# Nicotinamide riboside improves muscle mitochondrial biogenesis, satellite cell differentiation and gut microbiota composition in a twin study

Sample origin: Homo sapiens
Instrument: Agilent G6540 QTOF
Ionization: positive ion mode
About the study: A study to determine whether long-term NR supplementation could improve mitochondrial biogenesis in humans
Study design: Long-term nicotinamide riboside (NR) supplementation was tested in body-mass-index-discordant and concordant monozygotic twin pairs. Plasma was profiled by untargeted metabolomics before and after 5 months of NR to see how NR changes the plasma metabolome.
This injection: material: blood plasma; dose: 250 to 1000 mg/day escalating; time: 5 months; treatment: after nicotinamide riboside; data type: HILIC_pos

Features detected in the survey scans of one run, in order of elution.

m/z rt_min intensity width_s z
242.221 1.71 6.0e2 13 -
136.050 1.71 5.9e2 21 -
195.185 1.71 5.8e2 6 -
364.142 1.71 4.7e2 10 -
147.983 1.71 4.1e2 12 -
703.566 1.71 3.9e2 7 -
173.080 1.72 1.0e3 2 -
130.097 1.72 9.3e2 4 -
154.073 1.72 7.8e2 4 -
289.189 1.72 6.8e2 4 -
340.347 1.72 4.8e2 6 -
386.127 1.72 4.7e2 4 -
441.280 1.72 4.5e2 3 -
267.132 1.73 1.8e3 4 -
346.222 1.73 1.5e3 3 -
145.078 1.73 4.7e2 10 -
385.273 1.73 3.9e2 4 -
672.526 1.73 3.8e2 9 -
663.453 1.74 2.0e3 23 -
548.275 1.74 1.6e3 3 -
243.183 1.74 1.3e3 3 -
168.122 1.74 8.1e2 6 -
313.328 1.74 7.5e2 4 -
316.319 1.74 6.8e2 7 -
541.449 1.74 6.4e2 24 -
580.325 1.74 5.7e2 4 -
369.346 1.74 4.1e2 5 -
524.274 1.75 1.1e3 4 -
365.348 1.75 5.2e2 6 -
347.315 1.75 4.9e2 10 -
422.349 1.75 4.4e2 19 -
223.217 1.75 4.1e2 6 -
211.145 1.75 4.1e2 7 -
243.206 1.76 8.0e2 5 -
534.318 1.76 6.9e2 5 -
257.222 1.76 6.6e2 10 -
131.163 1.76 4.7e2 21 -
575.374 1.76 4.5e2 3 -
504.310 1.77 1.1e3 5 -
381.342 1.77 9.2e2 9 -
